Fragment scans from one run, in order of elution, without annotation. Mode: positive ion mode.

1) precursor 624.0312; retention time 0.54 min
<peak_mz>331.9521 393.9687 415.9713 455.9858 475.9916 477.9873 540.0045 558.0138 622.0290 624.0322</peak_mz>
<ab>2 3 2 2 3 4 11 3 100 2</ab>

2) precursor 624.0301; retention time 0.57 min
<peak_mz>393.9689 413.9743 415.9706 455.9851 475.9912 477.9874 540.0038 558.0141 622.0284 624.0296</peak_mz>
<ab>3 2 2 3 3 4 12 3 100 2</ab>

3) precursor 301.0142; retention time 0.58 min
<peak_mz>107.0588 108.0674 185.0811 186.0883 187.0924 204.0315 219.0412 221.0580 222.0602 223.0545</peak_mz>
<ab>9 26 60 100 16 20 8 55 8 27</ab>

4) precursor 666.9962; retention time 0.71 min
<peak_mz>184.0770 455.9820 477.9904 540.0028 558.0153 602.0148 621.7301 622.0266 623.0279 624.0255</peak_mz>
<ab>3 4 6 13 4 3 3 100 13 3</ab>

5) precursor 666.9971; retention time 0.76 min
<peak_mz>136.0657 229.9577 477.9843 540.0040 558.0135 602.0181 603.0294 622.0256 623.0288 624.0231</peak_mz>
<ab>4 3 7 19 3 8 4 100 13 5</ab>

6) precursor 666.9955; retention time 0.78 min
<peak_mz>331.9575 457.9825 477.9980 525.3779 539.9997 582.0231 602.0176 622.0253 622.1663 623.0316</peak_mz>
<ab>4 5 6 4 13 4 10 100 5 18</ab>

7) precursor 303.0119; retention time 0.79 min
<peak_mz>107.0612 108.0685 169.0631 185.0818 186.0879 187.0917 206.0309 221.0551 222.0592 223.0566</peak_mz>
<ab>13 41 32 67 100 33 13 78 29 38</ab>

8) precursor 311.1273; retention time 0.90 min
<peak_mz>114.0908 159.0602 170.0479 186.0194 198.0429 198.0947 216.0526 234.0643 281.0927 299.1041</peak_mz>
<ab>73 100 56 48 100 86 87 57 69 76</ab>

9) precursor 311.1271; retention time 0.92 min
<peak_mz>114.0913 150.0550 159.0598 170.0480 186.0195 198.0430 198.0948 216.0535 281.0943 299.1041</peak_mz>
<ab>59 50 57 37 40 88 45 100 37 58</ab>

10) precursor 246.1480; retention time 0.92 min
<peak_mz>114.0908 133.0646 136.0721 142.0697 151.0745 152.0363 160.0789 170.0477 188.0586 206.0693</peak_mz>
<ab>12 10 62 24 100 41 32 68 39 12</ab>

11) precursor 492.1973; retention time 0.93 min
<peak_mz>172.0434 190.0540 208.0648 283.1324 284.0409 285.1270 301.1441 302.0504 303.1384 379.1138</peak_mz>
<ab>100 92 54 48 37 78 36 51 66 51</ab>

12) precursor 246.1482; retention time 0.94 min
<peak_mz>114.0918 136.0726 142.0699 151.0747 152.0370 160.0809 170.0477 188.0585 199.1140 206.0694</peak_mz>
<ab>20 54 31 100 34 29 61 39 14 14</ab>

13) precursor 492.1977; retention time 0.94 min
<peak_mz>172.0438 190.0541 208.0651 283.1310 284.0399 285.1272 302.0504 303.1378 379.1144 397.1230</peak_mz>
<ab>100 99 60 57 41 63 41 67 47 41</ab>

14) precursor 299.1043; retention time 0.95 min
<peak_mz>136.0630 142.0694 151.0739 160.0805 170.0467 186.0224 187.0251 188.0229 188.0584 299.1027</peak_mz>
<ab>21 21 100 45 39 26 26 30 35 32</ab>

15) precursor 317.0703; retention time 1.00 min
<peak_mz>146.0591 150.0565 159.0589 188.0689 203.9878 205.0968 206.0928 221.9977 298.0966 307.1140</peak_mz>
<ab>58 46 54 100 92 36 64 81 56 54</ab>

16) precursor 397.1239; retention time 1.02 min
<peak_mz>115.9585 133.9673 172.0427 188.0150 190.0537 205.0358 206.0257 229.9216 281.0930 299.1034</peak_mz>
<ab>100 20 19 41 36 30 23 24 32 81</ab>

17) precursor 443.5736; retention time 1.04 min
<peak_mz>214.0149 215.0205 232.0258 233.0281 281.0925 282.0948 283.0932 299.1028 300.1081 301.1048</peak_mz>
<ab>53 33 54 34 39 63 63 73 100 59</ab>

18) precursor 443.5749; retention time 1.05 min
<peak_mz>170.0265 214.0162 215.0167 232.0285 281.0920 282.0979 283.0962 299.1029 300.1078 301.1040</peak_mz>
<ab>26 26 25 23 23 33 37 100 89 59</ab>

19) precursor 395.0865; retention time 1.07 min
<peak_mz>114.0911 136.0741 172.0455 187.0297 188.0146 206.0255 281.0930 299.1042 300.1055 348.2036</peak_mz>
<ab>24 23 21 19 51 52 23 100 27 18</ab>

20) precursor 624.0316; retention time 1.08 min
<peak_mz>393.9690 413.9761 415.9727 455.9853 475.9927 477.9878 540.0052 558.0161 622.0292 624.0309</peak_mz>
<ab>3 2 2 3 3 5 11 4 100 2</ab>

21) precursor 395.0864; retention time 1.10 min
<peak_mz>114.0909 136.0726 186.0197 188.0161 205.0372 206.0280 281.0940 283.1310 299.1054 309.1534</peak_mz>
<ab>31 25 35 100 27 70 35 36 78 21</ab>

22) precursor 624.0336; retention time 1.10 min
<peak_mz>393.9694 413.9756 415.9712 455.9876 475.9918 477.9882 540.0044 558.0152 622.0285 624.0333</peak_mz>
<ab>4 2 2 2 3 4 13 4 100 2</ab>

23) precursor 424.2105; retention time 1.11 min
<peak_mz>152.0368 170.0474 188.0575 198.0434 199.0457 216.0540 217.0568 234.0640 311.1272 329.1378</peak_mz>
<ab>5 8 5 100 13 100 7 31 21 7</ab>

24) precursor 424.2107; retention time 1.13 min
<peak_mz>170.0486 188.0594 198.0435 199.0464 216.0539 217.0568 234.0638 311.1268 312.1297 329.1385</peak_mz>
<ab>8 6 88 8 100 7 39 24 3 6</ab>

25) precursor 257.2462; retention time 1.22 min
<peak_mz>114.0889 168.0093 170.0257 171.0312 184.9844 186.0209 188.0358 197.0237 204.0304 232.0285</peak_mz>
<ab>14 20 100 25 15 55 43 18 17 20</ab>

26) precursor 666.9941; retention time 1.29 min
<peak_mz>376.2308 382.8605 477.9911 520.0083 540.0013 558.0173 602.0194 609.0286 622.0283 623.0359</peak_mz>
<ab>8 8 12 10 21 10 11 8 100 10</ab>

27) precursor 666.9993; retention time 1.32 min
<peak_mz>249.8989 373.9705 413.9926 461.4895 477.9864 539.9984 602.0073 622.0256 622.1716 623.0308</peak_mz>
<ab>8 8 9 8 9 12 25 100 8 24</ab>

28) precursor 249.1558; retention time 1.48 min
<peak_mz>115.9597 135.9220 136.0733 137.0748 138.0694 163.9246 172.9269 177.0260 177.0974 197.9817</peak_mz>
<ab>23 10 100 12 8 10 9 10 11 9</ab>

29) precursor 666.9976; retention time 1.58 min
<peak_mz>301.0391 377.9714 455.9804 499.9915 540.0072 582.0737 602.0143 621.8807 622.0259 623.0267</peak_mz>
<ab>8 8 12 8 21 8 9 8 100 16</ab>

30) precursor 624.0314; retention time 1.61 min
<peak_mz>393.9696 413.9749 415.9711 455.9858 475.9914 477.9875 540.0044 558.0145 622.0288 624.0311</peak_mz>
<ab>3 2 2 2 3 5 12 4 100 2</ab>

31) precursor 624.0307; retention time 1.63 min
<peak_mz>331.9524 393.9693 415.9711 455.9857 475.9918 477.9878 540.0040 558.0144 622.0289 624.0319</peak_mz>
<ab>2 3 2 3 3 5 12 5 100 3</ab>

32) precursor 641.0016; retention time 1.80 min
<peak_mz>373.9630 526.2624 540.0076 562.0074 582.0070 600.0257 602.0170 619.9664 637.9710 640.9936</peak_mz>
<ab>17 17 21 20 15 16 100 15 29 20</ab>

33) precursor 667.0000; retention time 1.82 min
<peak_mz>154.8437 235.8669 393.9663 415.9846 477.9940 540.0058 602.0152 622.0280 623.0297 624.0243</peak_mz>
<ab>10 10 10 12 9 21 19 100 30 12</ab>

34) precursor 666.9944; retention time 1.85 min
<peak_mz>191.9590 433.5091 455.9845 477.9877 536.8257 540.0052 621.9432 622.0273 623.0225 656.9850</peak_mz>
<ab>9 9 12 22 8 17 9 100 22 10</ab>

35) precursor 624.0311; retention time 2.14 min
<peak_mz>331.9533 393.9697 413.9760 455.9865 475.9924 477.9877 540.0048 558.0138 622.0285 624.0302</peak_mz>
<ab>2 3 2 3 3 6 13 4 100 3</ab>

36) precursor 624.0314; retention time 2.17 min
<peak_mz>331.9528 393.9695 413.9754 455.9861 475.9907 477.9869 540.0047 558.0142 622.0284 624.0311</peak_mz>
<ab>2 3 2 3 3 5 13 5 100 3</ab>

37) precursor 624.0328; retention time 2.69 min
<peak_mz>393.9699 415.9717 455.9859 475.9929 477.9886 540.0056 541.0082 558.0154 622.0297 624.0334</peak_mz>
<ab>3 2 3 3 5 12 2 5 100 3</ab>

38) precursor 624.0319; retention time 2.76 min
<peak_mz>393.9698 413.9759 415.9713 455.9861 475.9918 477.9879 540.0050 558.0156 622.0292 624.0316</peak_mz>
<ab>3 2 2 3 3 5 11 4 100 2</ab>

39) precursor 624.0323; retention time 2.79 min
<peak_mz>393.9687 413.9750 415.9718 455.9863 475.9910 477.9870 540.0040 558.0138 622.0283 624.0308</peak_mz>
<ab>3 2 2 3 3 5 12 4 100 3</ab>

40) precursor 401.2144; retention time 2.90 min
<peak_mz>98.9596 114.0956 115.9604 181.0819 195.1018 197.1175 229.9261 247.9306 313.1626 373.9628</peak_mz>
<ab>25 32 100 25 25 27 26 29 34 25</ab>

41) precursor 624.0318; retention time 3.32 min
<peak_mz>331.9526 393.9696 413.9749 455.9862 475.9912 477.9873 540.0038 558.0143 622.0281 624.0306</peak_mz>
<ab>2 3 2 3 3 6 14 4 100 3</ab>

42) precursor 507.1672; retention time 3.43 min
<peak_mz>105.0699 133.0641 189.0202 207.0326 225.0424 243.0525 282.0707 357.0966 372.0631 375.1086</peak_mz>
<ab>27 100 50 61 77 55 28 19 22 34</ab>

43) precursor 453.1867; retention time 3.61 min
<peak_mz>105.0666 137.0972 179.1056 233.9568 238.1512 252.0464 262.1043 323.1410 415.0204 453.1862</peak_mz>
<ab>21 16 13 14 13 13 13 16 13 100</ab>

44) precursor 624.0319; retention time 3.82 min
<peak_mz>331.9522 393.9688 415.9707 455.9866 475.9921 477.9880 540.0046 558.0139 622.0287 624.0316</peak_mz>
<ab>2 3 2 3 3 5 13 4 100 2</ab>

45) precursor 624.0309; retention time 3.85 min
<peak_mz>331.9529 393.9689 415.9706 455.9865 475.9932 477.9879 540.0050 558.0140 622.0289 624.0303</peak_mz>
<ab>2 4 2 3 4 6 13 4 100 2</ab>

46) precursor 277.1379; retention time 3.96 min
<peak_mz>95.0848 133.0643 156.9715 159.0103 183.9078 188.9667 193.0455 233.1401 242.0376 277.1369</peak_mz>
<ab>9 8 8 8 8 8 9 8 11 100</ab>

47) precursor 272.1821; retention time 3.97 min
<peak_mz>109.0992 125.0942 137.0932 139.0742 149.1298 151.1443 167.1394 191.1380 195.1340 255.1518</peak_mz>
<ab>35 15 24 14 41 17 35 18 100 14</ab>

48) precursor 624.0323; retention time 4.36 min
<peak_mz>393.9690 413.9759 415.9704 455.9867 475.9919 477.9883 540.0046 558.0153 622.0291 624.0324</peak_mz>
<ab>3 2 2 3 3 5 12 4 100 2</ab>

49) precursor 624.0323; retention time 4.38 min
<peak_mz>331.9524 393.9702 455.9857 475.9919 477.9881 540.0051 541.0064 558.0153 622.0289 624.0318</peak_mz>
<ab>2 3 3 3 6 12 2 4 100 3</ab>

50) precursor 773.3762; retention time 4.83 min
<peak_mz>175.0144 227.0457 231.0778 275.0669 331.1299 332.1332 333.1342 387.1920 388.1946 389.1974</peak_mz>
<ab>8 1 4 6 100 18 3 72 17 4</ab>

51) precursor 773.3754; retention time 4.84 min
<peak_mz>175.0141 231.0786 275.0657 276.0689 331.1294 332.1325 333.1347 387.1917 388.1938 437.1948</peak_mz>
<ab>6 6 4 2 100 16 2 54 13 2</ab>

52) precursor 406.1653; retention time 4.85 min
<peak_mz>175.0141 176.0168 227.0451 231.0777 275.0677 293.1421 331.1299 331.1828 332.1313 387.1924</peak_mz>
<ab>100 22 15 22 26 10 100 10 23 16</ab>

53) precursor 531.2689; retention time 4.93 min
<peak_mz>91.0540 107.0840 111.0422 117.0690 119.0846 120.0875 129.0539 133.0632 135.0787 263.1252</peak_mz>
<ab>2 3 3 2 100 9 2 18 11 9</ab>

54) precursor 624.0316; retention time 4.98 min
<peak_mz>393.9696 413.9763 415.9713 455.9867 475.9914 477.9886 540.0047 558.0152 622.0287 624.0309</peak_mz>
<ab>4 3 2 3 3 6 12 4 100 2</ab>

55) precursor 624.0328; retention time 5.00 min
<peak_mz>331.9527 393.9688 415.9711 455.9858 475.9912 477.9877 540.0045 558.0128 622.0284 624.0317</peak_mz>
<ab>2 3 2 3 4 5 14 5 100 3</ab>

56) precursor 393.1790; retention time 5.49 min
<peak_mz>142.8800 173.9295 186.8761 223.1394 247.9261 255.0786 255.1326 329.1645 391.2679 393.1784</peak_mz>
<ab>8 8 7 7 9 8 9 8 11 100</ab>

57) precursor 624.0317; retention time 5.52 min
<peak_mz>393.9686 413.9754 455.9866 475.9918 477.9879 540.0046 541.0079 558.0133 622.0283 624.0305</peak_mz>
<ab>4 3 3 3 6 14 2 5 100 3</ab>

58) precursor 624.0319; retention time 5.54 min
<peak_mz>331.9534 393.9689 413.9755 455.9857 475.9922 477.9879 540.0046 558.0146 622.0286 624.0328</peak_mz>
<ab>2 4 2 3 3 5 13 4 100 2</ab>

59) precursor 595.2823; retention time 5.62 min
<peak_mz>104.1030 184.0704 262.0002 265.0081 283.0195 313.2713 314.2737 337.2047 415.2228 595.2808</peak_mz>
<ab>19 36 21 48 52 70 28 19 37 100</ab>

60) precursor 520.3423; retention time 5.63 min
<peak_mz>104.1070 124.9998 166.0620 184.0747 185.0761 258.1100 337.2727 502.3281 503.3294 520.3395</peak_mz>
<ab>25 9 2 100 8 4 4 6 1 20</ab>

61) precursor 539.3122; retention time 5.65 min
<peak_mz>104.1070 146.9815 184.0730 337.2040 337.2722 473.1965 483.2473 484.2497 502.3263 509.7747</peak_mz>
<ab>32 16 5 5 19 7 100 10 8 4</ab>

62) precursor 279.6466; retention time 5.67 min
<peak_mz>104.1054 124.9986 136.9316 139.0301 154.9403 162.9476 180.9572 184.0733 192.9534 198.9665</peak_mz>
<ab>46 50 67 24 32 55 67 100 29 23</ab>

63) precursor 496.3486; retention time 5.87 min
<peak_mz>104.1085 105.1111 125.0014 166.0640 184.0773 185.0783 258.1125 313.2769 478.3341 496.3459</peak_mz>
<ab>34 2 13 4 100 12 5 9 7 23</ab>

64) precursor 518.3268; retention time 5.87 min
<peak_mz>104.1078 146.9829 184.0746 313.2762 314.2786 459.2525 460.2555 461.2571 478.3329 518.3264</peak_mz>
<ab>28 17 6 22 4 100 21 4 5 15</ab>

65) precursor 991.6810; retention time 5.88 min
<peak_mz>104.1078 184.0756 185.0777 478.3333 479.3358 496.3457 497.3476 498.3493 599.4444 991.6812</peak_mz>
<ab>11 20 1 5 1 100 25 4 1 11</ab>

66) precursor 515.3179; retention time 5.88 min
<peak_mz>104.1079 146.9836 162.9478 184.0755 313.2760 314.2802 459.2526 460.2531 478.3325 515.3170</peak_mz>
<ab>35 19 4 6 28 3 100 9 11 3</ab>

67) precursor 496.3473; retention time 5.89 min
<peak_mz>104.1081 105.1106 125.0008 166.0633 184.0766 185.0774 258.1115 313.2750 478.3306 496.3437</peak_mz>
<ab>40 3 18 6 100 14 7 13 11 25</ab>

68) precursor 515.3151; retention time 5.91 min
<peak_mz>104.1076 146.9818 180.9588 184.0737 313.2740 314.2774 459.2492 460.2529 478.3299 479.3294</peak_mz>
<ab>49 25 5 6 31 6 100 7 10 5</ab>

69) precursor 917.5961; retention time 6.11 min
<peak_mz>266.2836 339.2884 340.2915 419.2536 420.2862 438.2960 439.3002 462.2953 480.3064 481.3103</peak_mz>
<ab>16 100 21 15 10 81 12 26 96 17</ab>

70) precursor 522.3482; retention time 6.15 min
<peak_mz>104.1053 124.9977 166.0594 184.0712 185.0731 258.1052 339.2830 504.3341 505.3377 522.3463</peak_mz>
<ab>22 8 2 100 6 3 4 5 2 22</ab>

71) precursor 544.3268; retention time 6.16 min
<peak_mz>104.1050 146.9787 184.0701 339.2822 340.2850 485.2544 486.2576 487.2616 504.3348 544.3243</peak_mz>
<ab>29 17 5 20 4 100 25 3 4 16</ab>

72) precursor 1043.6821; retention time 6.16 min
<peak_mz>104.1047 184.0696 185.0728 504.3337 505.3369 522.3455 523.3478 524.3502 536.3591 1043.6799</peak_mz>
<ab>13 21 2 6 1 100 26 4 2 13</ab>

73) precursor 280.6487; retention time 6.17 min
<peak_mz>104.1044 112.9879 118.9183 124.9958 136.9283 154.9390 162.9437 180.9530 184.0707 192.9558</peak_mz>
<ab>63 55 45 50 45 68 94 44 100 33</ab>

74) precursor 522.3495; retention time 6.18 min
<peak_mz>104.1052 124.9976 166.0599 184.0715 185.0729 258.1056 339.2824 504.3354 505.3376 522.3469</peak_mz>
<ab>28 11 3 100 8 3 5 5 2 23</ab>

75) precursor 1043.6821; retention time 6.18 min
<peak_mz>104.1049 184.0698 185.0737 504.3338 505.3405 522.3448 523.3479 524.3491 544.3268 1043.6794</peak_mz>
<ab>15 21 2 6 2 100 27 4 2 12</ab>

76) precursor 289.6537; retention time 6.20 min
<peak_mz>104.1023 124.9977 184.0689 196.9235 199.9317 214.9339 240.0961 252.9493 256.0001 258.0008</peak_mz>
<ab>30 47 100 36 38 56 32 33 40 31</ab>

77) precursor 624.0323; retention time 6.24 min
<peak_mz>331.9522 393.9703 413.9743 455.9865 475.9929 477.9871 540.0048 558.0151 622.0290 624.0309</peak_mz>
<ab>2 3 2 2 3 5 13 4 100 3</ab>

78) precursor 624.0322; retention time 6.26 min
<peak_mz>331.9532 393.9706 413.9748 455.9886 475.9927 477.9879 540.0044 558.0155 622.0290 624.0325</peak_mz>
<ab>2 4 2 3 3 5 11 4 100 3</ab>

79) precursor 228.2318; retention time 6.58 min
<peak_mz>97.9687 100.9310 117.9334 118.9424 145.9328 149.0903 155.1084 163.9380 176.9810 228.2311</peak_mz>
<ab>27 20 11 9 12 9 10 35 8 100</ab>

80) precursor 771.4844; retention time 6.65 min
<peak_mz>183.0965 184.0706 248.2078 288.1570 291.2348 377.9055 435.1990 622.0283 769.5069 771.4824</peak_mz>
<ab>3 4 5 3 5 3 3 4 4 100</ab>

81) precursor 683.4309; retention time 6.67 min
<peak_mz>111.1156 140.0547 184.0734 267.1582 285.9579 622.0240 664.5725 680.5994 680.9941 683.4314</peak_mz>
<ab>2 2 2 2 2 2 2 2 2 100</ab>

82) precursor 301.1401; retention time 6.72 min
<peak_mz>97.9821 118.9197 136.9295 154.9434 172.9505 184.0715 210.9672 228.9743 253.9064 299.3490</peak_mz>
<ab>20 26 100 34 22 20 48 30 23 100</ab>

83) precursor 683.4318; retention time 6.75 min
<peak_mz>133.0658 169.0257 184.0704 198.0824 307.0002 357.2409 361.9639 404.3484 445.3215 683.4315</peak_mz>
<ab>3 3 3 2 3 3 2 3 3 100</ab>

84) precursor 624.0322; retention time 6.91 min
<peak_mz>331.9525 393.9690 413.9754 455.9857 475.9920 477.9883 540.0049 558.0139 622.0289 624.0307</peak_mz>
<ab>2 3 2 3 3 4 12 3 100 3</ab>

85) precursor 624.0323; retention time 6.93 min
<peak_mz>331.9531 393.9690 413.9753 455.9863 475.9911 477.9871 540.0052 558.0140 622.0286 624.0301</peak_mz>
<ab>2 3 2 3 3 5 13 5 100 2</ab>

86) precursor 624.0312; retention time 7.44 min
<peak_mz>331.9530 393.9699 413.9751 455.9852 475.9917 477.9881 540.0051 558.0149 622.0289 624.0328</peak_mz>
<ab>2 3 2 3 3 5 12 4 100 3</ab>

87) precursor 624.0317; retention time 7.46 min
<peak_mz>393.9691 413.9755 415.9693 455.9854 475.9911 477.9881 540.0042 558.0151 622.0286 624.0322</peak_mz>
<ab>4 3 2 3 4 6 13 4 100 3</ab>

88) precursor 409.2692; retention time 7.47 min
<peak_mz>112.9992 137.0063 145.9783 163.1290 169.0250 219.1370 226.0617 229.9935 233.1511 251.8160</peak_mz>
<ab>97 15 18 15 100 15 17 15 25 16</ab>

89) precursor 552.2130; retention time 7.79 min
<peak_mz>184.0711 209.9369 211.9165 212.9256 227.9460 229.9267 239.9462 247.9368 283.9572 285.9526</peak_mz>
<ab>20 14 60 15 30 85 35 48 15 100</ab>

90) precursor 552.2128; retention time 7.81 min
<peak_mz>209.9365 211.9176 212.9237 229.9274 230.9323 239.9462 247.9373 255.9445 257.9585 285.9526</peak_mz>
<ab>24 34 25 52 25 39 47 30 31 100</ab>

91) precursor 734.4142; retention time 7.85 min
<peak_mz>184.0700 239.9504 257.9569 282.1299 395.1295 412.1285 413.1359 430.1385 468.1530 524.2204</peak_mz>
<ab>20 30 23 19 21 36 23 65 100 20</ab>

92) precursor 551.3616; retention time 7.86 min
<peak_mz>127.9914 170.0017 184.0196 188.0132 198.0329 282.1274 283.1318 285.9537 301.1471 319.1547</peak_mz>
<ab>59 67 44 100 76 92 91 62 59 52</ab>

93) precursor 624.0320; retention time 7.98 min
<peak_mz>393.9693 413.9766 415.9709 455.9865 475.9914 477.9876 540.0048 558.0148 622.0285 624.0304</peak_mz>
<ab>3 2 2 3 3 5 12 4 100 3</ab>

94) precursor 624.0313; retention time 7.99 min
<peak_mz>393.9705 413.9757 415.9708 455.9854 475.9916 477.9881 540.0056 558.0154 622.0287 624.0324</peak_mz>
<ab>3 3 2 4 4 5 12 4 100 3</ab>

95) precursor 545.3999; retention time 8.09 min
<peak_mz>176.9733 182.0010 229.9668 251.0597 255.9144 274.9930 331.1262 419.7189 489.2193 545.4012</peak_mz>
<ab>11 8 10 8 9 8 11 8 9 100</ab>

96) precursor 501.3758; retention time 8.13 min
<peak_mz>196.9287 197.1379 199.0067 234.8972 317.2048 318.7537 322.1234 357.7859 422.2678 501.3735</peak_mz>
<ab>7 7 7 7 6 7 7 8 6 100</ab>

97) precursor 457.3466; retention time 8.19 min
<peak_mz>143.1106 145.9904 169.9289 196.0555 205.8277 216.8996 220.9742 229.0798 420.1629 457.3465</peak_mz>
<ab>7 6 6 6 7 6 6 6 6 100</ab>

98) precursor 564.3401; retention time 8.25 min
<peak_mz>161.0955 184.0751 217.1580 218.1634 219.1735 220.1768 260.1632 261.1706 346.1781 347.1795</peak_mz>
<ab>11 7 26 15 100 23 24 9 22 8</ab>

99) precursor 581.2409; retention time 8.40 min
<peak_mz>141.0685 147.1190 179.1026 227.0463 337.0211 393.0860 469.1150 525.1782 526.1803 581.2458</peak_mz>
<ab>21 27 18 16 26 24 63 100 31 22</ab>

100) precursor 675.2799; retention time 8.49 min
<peak_mz>184.0720 184.2147 289.0940 332.8970 367.1883 389.2459 409.1706 471.1331 673.3494 675.2792</peak_mz>
<ab>44 5 5 6 5 5 20 11 5 100</ab>

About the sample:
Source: Homo sapiens
Acquired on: maXis
Study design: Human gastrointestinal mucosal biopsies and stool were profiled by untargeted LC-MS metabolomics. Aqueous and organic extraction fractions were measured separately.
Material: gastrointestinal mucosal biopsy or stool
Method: organic extract, maXis
Dataset: Human dataset
